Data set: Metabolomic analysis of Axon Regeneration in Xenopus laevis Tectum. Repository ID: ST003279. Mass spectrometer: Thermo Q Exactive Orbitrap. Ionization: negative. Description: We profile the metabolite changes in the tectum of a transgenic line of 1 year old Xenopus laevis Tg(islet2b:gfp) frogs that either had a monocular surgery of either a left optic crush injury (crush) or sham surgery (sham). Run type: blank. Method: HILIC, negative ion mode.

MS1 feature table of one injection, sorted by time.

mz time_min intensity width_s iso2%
208.069 3.86 2.9e3 27 -
179.863 3.86 2.8e3 50 -
172.065 3.86 2.6e3 43 -
98.948 3.86 2.4e3 29 -
183.920 3.86 2.2e3 35 -
340.684 3.86 2.1e3 30 -
160.844 3.90 1.9e4 12 -
148.952 3.90 1.5e4 23 -
112.987 3.90 7.0e3 18 -
353.076 3.90 2.7e3 45 -
346.872 3.90 1.4e3 29 -
135.970 3.94 1.9e4 17 -
112.983 3.94 6.2e3 13 -
125.872 3.94 3.0e3 19 -
208.059 3.94 2.5e3 27 -
288.088 3.94 2.1e3 13 -
134.906 3.94 2.0e3 45 -
127.869 3.94 1.6e3 45 -
161.864 3.94 1.6e3 16 -
249.887 3.94 1.3e3 47 -
248.961 3.97 1.6e4 33 -
174.955 3.97 1.4e4 55 -
165.836 3.97 8.2e3 68 -
238.858 3.97 4.0e3 60 -
206.789 3.97 3.6e3 41 -
228.799 3.97 3.4e3 67 -
215.800 3.97 3.4e3 51 -
132.871 3.97 3.2e3 36 -
192.051 3.97 2.3e3 77 -
234.761 3.97 2.2e3 34 -
309.102 3.97 1.7e3 23 -
342.681 3.97 1.1e3 14 -
105.018 4.01 2.1e4 9 -
102.956 4.01 1.7e4 9 -
92.927 4.01 6.0e3 13 -
104.953 4.01 5.3e3 21 -
141.894 4.01 1.4e3 15 -
233.816 4.05 1.1e3 19 -
159.869 4.08 1.6e4 14 -
105.959 4.08 1.3e4 14 -
